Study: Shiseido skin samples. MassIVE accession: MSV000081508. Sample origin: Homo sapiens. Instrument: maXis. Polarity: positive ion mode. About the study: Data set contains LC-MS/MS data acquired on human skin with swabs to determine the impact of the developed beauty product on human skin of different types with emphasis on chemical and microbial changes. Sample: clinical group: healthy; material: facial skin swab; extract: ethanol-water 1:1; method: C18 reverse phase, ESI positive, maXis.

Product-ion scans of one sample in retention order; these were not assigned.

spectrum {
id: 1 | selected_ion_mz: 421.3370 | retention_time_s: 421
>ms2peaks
m/z = 89.0632 relInt = 34
m/z = 133.0828 relInt = 79
m/z = 151.0960 relInt = 32
m/z = 157.1263 relInt = 32
m/z = 177.1086 relInt = 31
m/z = 239.1461 relInt = 100
m/z = 297.0557 relInt = 41
m/z = 316.2959 relInt = 30
m/z = 391.1571 relInt = 43
m/z = 393.7307 relInt = 51
}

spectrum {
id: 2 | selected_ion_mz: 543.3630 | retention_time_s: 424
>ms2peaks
m/z = 81.0290 relInt = 26
m/z = 117.0906 relInt = 100
m/z = 133.0825 relInt = 20
m/z = 175.1298 relInt = 21
m/z = 186.1251 relInt = 30
m/z = 215.1480 relInt = 24
m/z = 389.2480 relInt = 35
m/z = 447.2923 relInt = 20
m/z = 505.3394 relInt = 25
m/z = 526.3820 relInt = 25
}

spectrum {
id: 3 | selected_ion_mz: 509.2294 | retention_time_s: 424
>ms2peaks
m/z = 167.1064 relInt = 71
m/z = 214.1695 relInt = 63
m/z = 251.0970 relInt = 68
m/z = 259.1634 relInt = 73
m/z = 283.2670 relInt = 71
m/z = 315.2167 relInt = 99
m/z = 334.2845 relInt = 92
m/z = 359.2640 relInt = 73
m/z = 429.2876 relInt = 78
m/z = 450.2622 relInt = 100
}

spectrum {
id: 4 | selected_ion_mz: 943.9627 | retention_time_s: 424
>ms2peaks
m/z = 227.1661 relInt = 33
m/z = 509.2446 relInt = 35
m/z = 510.2608 relInt = 58
m/z = 515.2597 relInt = 39
m/z = 516.2598 relInt = 30
m/z = 517.2728 relInt = 30
m/z = 939.5842 relInt = 46
m/z = 940.5925 relInt = 99
m/z = 940.6650 relInt = 34
m/z = 941.5875 relInt = 100
}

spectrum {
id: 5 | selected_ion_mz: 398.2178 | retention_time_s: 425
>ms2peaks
m/z = 149.0220 relInt = 100
m/z = 167.0321 relInt = 13
m/z = 233.1202 relInt = 17
m/z = 240.0996 relInt = 35
m/z = 241.1023 relInt = 8
m/z = 250.0836 relInt = 8
m/z = 266.0809 relInt = 10
m/z = 267.0840 relInt = 8
m/z = 269.1011 relInt = 9
m/z = 296.1265 relInt = 12
}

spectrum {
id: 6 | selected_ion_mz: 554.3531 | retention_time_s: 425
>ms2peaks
m/z = 197.1134 relInt = 44
m/z = 199.0997 relInt = 37
m/z = 233.1747 relInt = 71
m/z = 271.1922 relInt = 75
m/z = 291.2191 relInt = 38
m/z = 389.2530 relInt = 42
m/z = 447.2932 relInt = 100
m/z = 523.3343 relInt = 48
m/z = 534.3220 relInt = 43
m/z = 552.3726 relInt = 45
}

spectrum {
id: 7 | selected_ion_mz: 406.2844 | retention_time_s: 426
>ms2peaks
m/z = 140.0366 relInt = 100
m/z = 141.0400 relInt = 4
m/z = 142.0317 relInt = 3
m/z = 331.2123 relInt = 1
}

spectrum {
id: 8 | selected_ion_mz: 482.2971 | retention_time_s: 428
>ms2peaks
m/z = 177.1082 relInt = 11
m/z = 221.1377 relInt = 7
m/z = 283.1723 relInt = 8
m/z = 444.2441 relInt = 43
m/z = 449.8291 relInt = 7
m/z = 462.2586 relInt = 100
m/z = 463.2594 relInt = 19
m/z = 464.2600 relInt = 8
m/z = 480.2740 relInt = 18
m/z = 480.3103 relInt = 7
}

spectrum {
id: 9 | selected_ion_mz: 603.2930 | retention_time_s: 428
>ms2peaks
m/z = 107.0792 relInt = 21
m/z = 153.0517 relInt = 21
m/z = 198.0979 relInt = 30
m/z = 273.2547 relInt = 20
m/z = 315.1151 relInt = 21
m/z = 473.6766 relInt = 22
m/z = 483.3647 relInt = 100
m/z = 523.3418 relInt = 20
m/z = 523.4172 relInt = 38
m/z = 601.4433 relInt = 24
}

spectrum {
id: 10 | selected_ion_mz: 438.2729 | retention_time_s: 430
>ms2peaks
m/z = 85.1042 relInt = 31
m/z = 107.0712 relInt = 30
m/z = 111.1126 relInt = 32
m/z = 133.0849 relInt = 51
m/z = 202.9579 relInt = 30
m/z = 295.1918 relInt = 30
m/z = 418.2405 relInt = 34
m/z = 427.7879 relInt = 34
m/z = 435.7842 relInt = 100
m/z = 436.2805 relInt = 38
}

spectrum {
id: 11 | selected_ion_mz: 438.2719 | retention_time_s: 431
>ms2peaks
m/z = 125.0963 relInt = 48
m/z = 139.1041 relInt = 52
m/z = 179.1053 relInt = 65
m/z = 200.0671 relInt = 100
m/z = 255.1180 relInt = 46
m/z = 315.1639 relInt = 55
m/z = 353.2708 relInt = 48
m/z = 359.3184 relInt = 49
m/z = 427.7909 relInt = 72
m/z = 435.7762 relInt = 59
}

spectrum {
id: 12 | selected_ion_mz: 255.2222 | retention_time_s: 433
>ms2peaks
m/z = 118.9626 relInt = 37
m/z = 153.1265 relInt = 63
m/z = 155.0131 relInt = 46
m/z = 163.1478 relInt = 43
m/z = 167.1368 relInt = 38
m/z = 191.9971 relInt = 36
m/z = 219.2120 relInt = 100
m/z = 237.2247 relInt = 88
m/z = 252.1335 relInt = 33
m/z = 255.2251 relInt = 46
}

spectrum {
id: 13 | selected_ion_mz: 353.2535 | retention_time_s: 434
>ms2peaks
m/z = 117.0695 relInt = 64
m/z = 199.0009 relInt = 51
m/z = 235.0906 relInt = 46
m/z = 254.1006 relInt = 100
m/z = 331.3058 relInt = 64
m/z = 332.3155 relInt = 76
m/z = 349.2969 relInt = 61
}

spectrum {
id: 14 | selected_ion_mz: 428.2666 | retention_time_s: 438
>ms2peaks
m/z = 162.0192 relInt = 100
m/z = 164.0125 relInt = 6
m/z = 180.0241 relInt = 11
m/z = 253.1936 relInt = 5
m/z = 313.2717 relInt = 8
m/z = 325.3264 relInt = 8
m/z = 339.2610 relInt = 7
m/z = 351.2416 relInt = 6
m/z = 393.0617 relInt = 5
m/z = 426.7353 relInt = 9
}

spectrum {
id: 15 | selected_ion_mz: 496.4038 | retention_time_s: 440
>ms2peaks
m/z = 89.0601 relInt = 16
m/z = 177.1098 relInt = 7
m/z = 283.1740 relInt = 19
m/z = 285.2766 relInt = 13
m/z = 329.3058 relInt = 7
m/z = 379.2703 relInt = 6
m/z = 441.2145 relInt = 5
m/z = 479.3952 relInt = 100
m/z = 480.3981 relInt = 29
m/z = 481.3969 relInt = 9
}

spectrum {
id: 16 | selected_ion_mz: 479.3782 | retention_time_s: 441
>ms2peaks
m/z = 133.0850 relInt = 95
m/z = 241.2556 relInt = 60
m/z = 283.1766 relInt = 69
m/z = 283.2657 relInt = 78
m/z = 308.1117 relInt = 81
m/z = 329.3053 relInt = 75
m/z = 364.1706 relInt = 78
m/z = 420.2389 relInt = 100
m/z = 462.2522 relInt = 93
m/z = 476.3007 relInt = 59
}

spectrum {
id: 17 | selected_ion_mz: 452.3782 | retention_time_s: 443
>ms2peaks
m/z = 103.0391 relInt = 16
m/z = 230.0323 relInt = 12
m/z = 239.1464 relInt = 27
m/z = 283.1796 relInt = 14
m/z = 329.3096 relInt = 16
m/z = 348.3146 relInt = 13
m/z = 435.3702 relInt = 100
m/z = 436.3782 relInt = 42
m/z = 450.1855 relInt = 13
m/z = 450.2585 relInt = 73
}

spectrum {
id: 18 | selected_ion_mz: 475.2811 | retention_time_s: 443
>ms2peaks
m/z = 251.0433 relInt = 62
m/z = 281.2306 relInt = 7
m/z = 307.1066 relInt = 59
m/z = 308.1112 relInt = 16
m/z = 363.1718 relInt = 89
m/z = 364.1701 relInt = 16
m/z = 381.1995 relInt = 6
m/z = 419.2332 relInt = 100
m/z = 420.2369 relInt = 35
m/z = 421.2395 relInt = 7
}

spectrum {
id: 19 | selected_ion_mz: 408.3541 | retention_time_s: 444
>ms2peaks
m/z = 95.0839 relInt = 10
m/z = 140.0364 relInt = 100
m/z = 142.0348 relInt = 19
m/z = 231.9071 relInt = 10
m/z = 233.8825 relInt = 10
m/z = 285.2954 relInt = 12
m/z = 325.1000 relInt = 12
m/z = 391.3420 relInt = 61
m/z = 392.3519 relInt = 22
m/z = 406.2904 relInt = 34
}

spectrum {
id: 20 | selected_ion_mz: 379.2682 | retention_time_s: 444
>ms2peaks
m/z = 156.0940 relInt = 69
m/z = 238.0522 relInt = 73
m/z = 261.1458 relInt = 89
m/z = 277.0980 relInt = 86
m/z = 312.8010 relInt = 72
m/z = 315.6792 relInt = 73
m/z = 355.2427 relInt = 100
m/z = 363.3050 relInt = 77
m/z = 370.3701 relInt = 83
m/z = 377.3037 relInt = 88
}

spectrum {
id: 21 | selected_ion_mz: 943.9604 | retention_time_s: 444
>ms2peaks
m/z = 281.9878 relInt = 87
m/z = 329.1992 relInt = 89
m/z = 405.2420 relInt = 71
m/z = 410.1111 relInt = 89
m/z = 490.3041 relInt = 72
m/z = 665.0057 relInt = 81
m/z = 723.3884 relInt = 83
m/z = 890.8646 relInt = 94
m/z = 940.6055 relInt = 100
m/z = 940.6613 relInt = 86
}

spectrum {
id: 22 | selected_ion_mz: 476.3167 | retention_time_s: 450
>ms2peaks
m/z = 107.0859 relInt = 28
m/z = 115.0744 relInt = 32
m/z = 157.1200 relInt = 100
m/z = 175.1320 relInt = 44
m/z = 215.1631 relInt = 48
m/z = 247.1652 relInt = 27
m/z = 349.2673 relInt = 26
m/z = 363.1641 relInt = 43
m/z = 371.2383 relInt = 29
m/z = 419.2370 relInt = 26
}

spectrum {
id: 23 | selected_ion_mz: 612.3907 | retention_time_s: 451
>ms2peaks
m/z = 117.0908 relInt = 60
m/z = 175.1307 relInt = 95
m/z = 244.1658 relInt = 100
m/z = 291.2180 relInt = 73
m/z = 331.2232 relInt = 73
m/z = 389.2502 relInt = 75
m/z = 447.2861 relInt = 96
m/z = 505.3449 relInt = 79
m/z = 563.3718 relInt = 72
m/z = 609.9202 relInt = 60
}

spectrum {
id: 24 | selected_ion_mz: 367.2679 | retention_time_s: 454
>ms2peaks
m/z = 121.0475 relInt = 58
m/z = 162.9067 relInt = 68
m/z = 167.1147 relInt = 55
m/z = 189.0904 relInt = 100
m/z = 235.0870 relInt = 60
m/z = 294.9666 relInt = 42
m/z = 308.8668 relInt = 49
m/z = 330.7539 relInt = 17
m/z = 344.9845 relInt = 49
m/z = 353.7158 relInt = 82
}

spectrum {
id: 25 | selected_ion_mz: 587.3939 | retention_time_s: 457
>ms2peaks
m/z = 117.0882 relInt = 18
m/z = 155.1765 relInt = 25
m/z = 210.0110 relInt = 19
m/z = 283.1755 relInt = 19
m/z = 379.3295 relInt = 18
m/z = 498.3116 relInt = 19
m/z = 569.5284 relInt = 26
m/z = 584.3785 relInt = 50
m/z = 584.8878 relInt = 100
m/z = 585.3895 relInt = 38
}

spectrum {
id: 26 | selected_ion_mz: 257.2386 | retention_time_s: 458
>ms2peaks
m/z = 89.0604 relInt = 36
m/z = 103.1013 relInt = 8
m/z = 257.2418 relInt = 100
}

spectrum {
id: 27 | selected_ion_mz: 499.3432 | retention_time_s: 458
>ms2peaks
m/z = 111.1103 relInt = 78
m/z = 115.9607 relInt = 69
m/z = 159.1394 relInt = 68
m/z = 248.1781 relInt = 91
m/z = 249.2612 relInt = 62
m/z = 311.2890 relInt = 83
m/z = 349.2740 relInt = 90
m/z = 388.1866 relInt = 86
m/z = 483.3713 relInt = 83
m/z = 497.3608 relInt = 100
}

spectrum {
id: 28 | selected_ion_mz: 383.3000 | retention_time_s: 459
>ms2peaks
m/z = 155.0900 relInt = 33
m/z = 237.2234 relInt = 29
m/z = 289.1818 relInt = 31
m/z = 307.2701 relInt = 48
m/z = 317.7300 relInt = 8
m/z = 352.8517 relInt = 39
m/z = 360.1868 relInt = 21
m/z = 364.8430 relInt = 14
m/z = 365.1599 relInt = 27
m/z = 381.2891 relInt = 100
}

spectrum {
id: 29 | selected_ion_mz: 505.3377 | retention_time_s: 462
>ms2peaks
m/z = 81.0309 relInt = 19
m/z = 81.0478 relInt = 21
m/z = 99.0752 relInt = 30
m/z = 117.0904 relInt = 53
m/z = 144.0602 relInt = 19
m/z = 157.1214 relInt = 100
m/z = 175.1332 relInt = 23
m/z = 236.8886 relInt = 22
m/z = 314.2077 relInt = 19
m/z = 339.2797 relInt = 20
}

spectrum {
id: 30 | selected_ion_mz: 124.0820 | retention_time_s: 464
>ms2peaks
m/z = 80.0476 relInt = 82
m/z = 83.0214 relInt = 100
}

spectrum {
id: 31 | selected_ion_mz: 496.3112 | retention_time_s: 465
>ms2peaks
m/z = 99.0814 relInt = 74
m/z = 139.1551 relInt = 76
m/z = 243.1225 relInt = 86
m/z = 295.2336 relInt = 100
m/z = 311.2896 relInt = 95
m/z = 315.1900 relInt = 88
m/z = 347.9523 relInt = 76
m/z = 433.3219 relInt = 71
m/z = 481.7476 relInt = 77
m/z = 485.8417 relInt = 89
}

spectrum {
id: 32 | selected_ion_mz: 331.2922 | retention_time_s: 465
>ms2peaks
m/z = 77.0043 relInt = 23
m/z = 78.0031 relInt = 16
m/z = 113.0794 relInt = 23
m/z = 131.0892 relInt = 25
m/z = 137.1336 relInt = 24
m/z = 273.1374 relInt = 20
m/z = 311.2906 relInt = 19
m/z = 313.2951 relInt = 37
m/z = 314.2881 relInt = 23
m/z = 331.2970 relInt = 100
}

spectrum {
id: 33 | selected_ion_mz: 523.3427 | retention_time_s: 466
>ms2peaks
m/z = 87.0443 relInt = 40
m/z = 99.0790 relInt = 39
m/z = 195.1158 relInt = 30
m/z = 211.0916 relInt = 51
m/z = 250.9210 relInt = 42
m/z = 257.1871 relInt = 30
m/z = 285.2726 relInt = 37
m/z = 313.2755 relInt = 34
m/z = 315.2910 relInt = 53
m/z = 507.4263 relInt = 100
}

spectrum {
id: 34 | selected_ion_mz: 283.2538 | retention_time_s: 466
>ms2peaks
m/z = 97.0613 relInt = 85
m/z = 125.0950 relInt = 67
m/z = 143.1030 relInt = 60
m/z = 157.1454 relInt = 83
m/z = 171.1396 relInt = 68
m/z = 178.0947 relInt = 100
m/z = 179.1069 relInt = 48
m/z = 247.2383 relInt = 75
m/z = 248.2533 relInt = 63
m/z = 254.1162 relInt = 65
}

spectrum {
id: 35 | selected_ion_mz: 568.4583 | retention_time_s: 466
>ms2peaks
m/z = 126.1362 relInt = 25
m/z = 225.1301 relInt = 24
m/z = 242.2546 relInt = 28
m/z = 261.1816 relInt = 32
m/z = 285.2788 relInt = 26
m/z = 329.3010 relInt = 33
m/z = 515.2849 relInt = 29
m/z = 527.9738 relInt = 27
m/z = 551.4548 relInt = 100
m/z = 552.4648 relInt = 38
}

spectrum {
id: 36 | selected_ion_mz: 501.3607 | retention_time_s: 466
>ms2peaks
m/z = 107.0887 relInt = 30
m/z = 125.0302 relInt = 27
m/z = 227.1273 relInt = 91
m/z = 245.1366 relInt = 43
m/z = 248.0461 relInt = 29
m/z = 313.2795 relInt = 93
m/z = 352.7998 relInt = 28
m/z = 395.3612 relInt = 39
m/z = 483.3627 relInt = 94
m/z = 499.3642 relInt = 100
}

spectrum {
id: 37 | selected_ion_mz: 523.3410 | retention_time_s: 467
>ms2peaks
m/z = 131.1102 relInt = 36
m/z = 183.2091 relInt = 29
m/z = 204.1460 relInt = 33
m/z = 263.2365 relInt = 29
m/z = 329.2425 relInt = 36
m/z = 329.3047 relInt = 62
m/z = 465.3223 relInt = 37
m/z = 507.4303 relInt = 100
m/z = 507.4993 relInt = 49
m/z = 508.4326 relInt = 59
}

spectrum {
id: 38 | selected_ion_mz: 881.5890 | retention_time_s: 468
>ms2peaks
m/z = 197.1342 relInt = 40
m/z = 301.1996 relInt = 37
m/z = 369.1609 relInt = 38
m/z = 417.3099 relInt = 28
m/z = 494.2795 relInt = 29
m/z = 603.3532 relInt = 34
m/z = 619.7887 relInt = 29
m/z = 818.3392 relInt = 34
m/z = 861.5654 relInt = 28
m/z = 879.5850 relInt = 100
}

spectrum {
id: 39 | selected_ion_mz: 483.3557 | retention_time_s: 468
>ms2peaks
m/z = 159.0744 relInt = 31
m/z = 165.1683 relInt = 55
m/z = 270.0750 relInt = 26
m/z = 313.2670 relInt = 28
m/z = 357.1790 relInt = 25
m/z = 390.8551 relInt = 29
m/z = 411.3556 relInt = 49
m/z = 435.3766 relInt = 29
m/z = 473.4541 relInt = 31
m/z = 481.3545 relInt = 100
}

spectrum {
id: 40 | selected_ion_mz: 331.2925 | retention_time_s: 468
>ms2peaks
m/z = 147.8658 relInt = 16
m/z = 183.1075 relInt = 16
m/z = 193.0413 relInt = 61
m/z = 287.9840 relInt = 16
m/z = 290.0967 relInt = 39
m/z = 295.2776 relInt = 48
m/z = 311.3027 relInt = 70
m/z = 313.0761 relInt = 100
m/z = 313.2953 relInt = 42
m/z = 314.2929 relInt = 59
}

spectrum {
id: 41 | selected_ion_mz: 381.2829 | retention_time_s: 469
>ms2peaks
m/z = 160.9756 relInt = 46
m/z = 183.0636 relInt = 53
m/z = 184.8861 relInt = 100
m/z = 189.0032 relInt = 56
m/z = 211.1508 relInt = 34
m/z = 241.1437 relInt = 46
m/z = 244.8390 relInt = 43
m/z = 312.8315 relInt = 55
m/z = 364.8113 relInt = 50
m/z = 378.8100 relInt = 61
}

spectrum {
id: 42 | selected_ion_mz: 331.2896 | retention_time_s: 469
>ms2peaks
m/z = 153.0979 relInt = 100
m/z = 190.9967 relInt = 78
m/z = 313.2091 relInt = 56
m/z = 319.8806 relInt = 70
m/z = 329.2314 relInt = 14
}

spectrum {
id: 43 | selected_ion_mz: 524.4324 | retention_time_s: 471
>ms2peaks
m/z = 117.0910 relInt = 97
m/z = 157.1201 relInt = 40
m/z = 176.1345 relInt = 47
m/z = 193.1577 relInt = 45
m/z = 233.1710 relInt = 100
m/z = 269.2359 relInt = 51
m/z = 367.2606 relInt = 50
m/z = 376.2477 relInt = 41
m/z = 520.0522 relInt = 58
m/z = 522.3446 relInt = 48
}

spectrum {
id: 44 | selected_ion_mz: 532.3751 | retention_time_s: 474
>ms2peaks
m/z = 117.0936 relInt = 54
m/z = 157.1215 relInt = 76
m/z = 175.1304 relInt = 42
m/z = 215.1643 relInt = 52
m/z = 273.2098 relInt = 31
m/z = 291.2126 relInt = 30
m/z = 371.2462 relInt = 35
m/z = 529.4088 relInt = 100
m/z = 530.4117 relInt = 39
m/z = 530.8350 relInt = 28
}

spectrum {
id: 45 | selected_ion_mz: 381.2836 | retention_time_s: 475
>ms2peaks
m/z = 107.0823 relInt = 92
m/z = 142.1220 relInt = 65
m/z = 162.9026 relInt = 49
m/z = 253.9078 relInt = 57
m/z = 279.0534 relInt = 100
m/z = 310.9726 relInt = 88
m/z = 345.2315 relInt = 38
m/z = 361.7713 relInt = 48
m/z = 363.3024 relInt = 73
m/z = 379.2759 relInt = 50
}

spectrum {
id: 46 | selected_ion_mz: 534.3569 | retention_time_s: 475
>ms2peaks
m/z = 81.0282 relInt = 44
m/z = 99.0837 relInt = 36
m/z = 157.1272 relInt = 100
m/z = 234.1854 relInt = 38
m/z = 266.2556 relInt = 30
m/z = 296.1889 relInt = 43
m/z = 311.2839 relInt = 32
m/z = 380.8445 relInt = 58
m/z = 499.3499 relInt = 31
m/z = 531.3572 relInt = 46
}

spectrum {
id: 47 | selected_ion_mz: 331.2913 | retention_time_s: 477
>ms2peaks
m/z = 135.0909 relInt = 100
m/z = 178.1049 relInt = 19
m/z = 239.2684 relInt = 68
m/z = 242.2741 relInt = 94
m/z = 259.1163 relInt = 97
m/z = 276.8625 relInt = 56
m/z = 313.2826 relInt = 58
m/z = 314.2981 relInt = 57
m/z = 329.1501 relInt = 75
}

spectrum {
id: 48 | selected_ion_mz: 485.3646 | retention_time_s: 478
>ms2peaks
m/z = 95.0815 relInt = 22
m/z = 102.0611 relInt = 25
m/z = 224.1554 relInt = 23
m/z = 299.1194 relInt = 21
m/z = 318.9535 relInt = 19
m/z = 404.7379 relInt = 22
m/z = 449.8631 relInt = 16
m/z = 450.5104 relInt = 18
m/z = 466.4160 relInt = 21
m/z = 483.3630 relInt = 100
}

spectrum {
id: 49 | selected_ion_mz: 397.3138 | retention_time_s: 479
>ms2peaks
m/z = 132.0998 relInt = 100
m/z = 213.0569 relInt = 46
m/z = 217.9942 relInt = 58
m/z = 243.0702 relInt = 53
m/z = 263.2397 relInt = 57
m/z = 293.8590 relInt = 70
m/z = 362.8365 relInt = 38
m/z = 368.2085 relInt = 43
m/z = 379.7886 relInt = 48
}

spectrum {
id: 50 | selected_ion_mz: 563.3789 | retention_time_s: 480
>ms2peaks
m/z = 81.0315 relInt = 42
m/z = 117.0904 relInt = 71
m/z = 135.1025 relInt = 27
m/z = 157.1206 relInt = 93
m/z = 158.1267 relInt = 33
m/z = 175.1348 relInt = 100
m/z = 215.1657 relInt = 30
m/z = 233.1753 relInt = 80
m/z = 291.2176 relInt = 28
m/z = 429.2839 relInt = 37
}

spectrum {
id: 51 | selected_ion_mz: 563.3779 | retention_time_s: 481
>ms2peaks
m/z = 99.0810 relInt = 41
m/z = 115.0751 relInt = 18
m/z = 117.0877 relInt = 23
m/z = 157.1202 relInt = 100
m/z = 175.1320 relInt = 33
m/z = 206.1360 relInt = 23
m/z = 215.1634 relInt = 34
m/z = 216.1706 relInt = 18
m/z = 233.1732 relInt = 23
m/z = 429.2829 relInt = 23
}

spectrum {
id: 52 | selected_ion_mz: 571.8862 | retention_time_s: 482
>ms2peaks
m/z = 99.0784 relInt = 56
m/z = 115.0730 relInt = 52
m/z = 117.0902 relInt = 25
m/z = 157.1211 relInt = 100
m/z = 175.1326 relInt = 42
m/z = 206.1381 relInt = 36
m/z = 215.1635 relInt = 29
m/z = 233.1749 relInt = 31
m/z = 264.1834 relInt = 26
m/z = 291.2151 relInt = 37
}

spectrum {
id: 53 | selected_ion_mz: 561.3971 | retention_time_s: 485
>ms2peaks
m/z = 99.0795 relInt = 43
m/z = 100.0843 relInt = 20
m/z = 117.0897 relInt = 69
m/z = 157.1227 relInt = 100
m/z = 158.1213 relInt = 22
m/z = 175.1330 relInt = 53
m/z = 215.1607 relInt = 25
m/z = 233.1761 relInt = 35
m/z = 273.2033 relInt = 34
m/z = 291.2134 relInt = 28
}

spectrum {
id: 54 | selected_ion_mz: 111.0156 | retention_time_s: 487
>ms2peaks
m/z = 97.0063 relInt = 81
m/z = 98.0017 relInt = 19
m/z = 109.0173 relInt = 100
}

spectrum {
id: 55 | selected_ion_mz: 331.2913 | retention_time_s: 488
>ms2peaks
m/z = 97.1005 relInt = 87
m/z = 110.1020 relInt = 69
m/z = 131.0844 relInt = 74
m/z = 135.0824 relInt = 100
m/z = 183.1638 relInt = 98
m/z = 210.1032 relInt = 56
m/z = 218.8706 relInt = 61
m/z = 304.2740 relInt = 56
m/z = 329.1995 relInt = 60
m/z = 329.2334 relInt = 64
}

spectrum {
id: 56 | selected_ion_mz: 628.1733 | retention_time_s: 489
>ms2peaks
m/z = 224.0671 relInt = 46
m/z = 348.1874 relInt = 29
m/z = 355.0704 relInt = 100
m/z = 371.0999 relInt = 85
m/z = 372.1107 relInt = 42
m/z = 373.0942 relInt = 46
m/z = 439.3494 relInt = 31
m/z = 445.1180 relInt = 29
m/z = 446.1611 relInt = 29
m/z = 480.3204 relInt = 34
}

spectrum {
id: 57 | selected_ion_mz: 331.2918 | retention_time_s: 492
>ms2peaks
m/z = 161.1005 relInt = 36
m/z = 166.0770 relInt = 27
m/z = 180.9225 relInt = 66
m/z = 184.0756 relInt = 55
m/z = 288.8630 relInt = 25
m/z = 308.9048 relInt = 74
m/z = 312.8613 relInt = 60
m/z = 313.2867 relInt = 100
m/z = 314.2971 relInt = 48
m/z = 329.1877 relInt = 63
}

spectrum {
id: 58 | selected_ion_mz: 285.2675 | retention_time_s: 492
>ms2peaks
m/z = 89.0583 relInt = 55
m/z = 125.0950 relInt = 40
m/z = 183.0347 relInt = 32
m/z = 218.9366 relInt = 55
m/z = 233.8999 relInt = 44
m/z = 244.8836 relInt = 39
m/z = 251.9147 relInt = 39
m/z = 258.8870 relInt = 50
m/z = 261.8912 relInt = 100
m/z = 262.0736 relInt = 33
}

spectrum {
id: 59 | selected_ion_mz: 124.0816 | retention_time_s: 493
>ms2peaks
m/z = 123.0986 relInt = 10
m/z = 124.0159 relInt = 3
m/z = 124.0871 relInt = 100
}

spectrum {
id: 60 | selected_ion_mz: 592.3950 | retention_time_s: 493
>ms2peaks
m/z = 81.0304 relInt = 19
m/z = 99.0792 relInt = 33
m/z = 101.0946 relInt = 17
m/z = 117.0891 relInt = 36
m/z = 157.1211 relInt = 100
m/z = 175.1317 relInt = 39
m/z = 206.1378 relInt = 27
m/z = 215.1610 relInt = 23
m/z = 233.1723 relInt = 33
m/z = 429.2821 relInt = 17
}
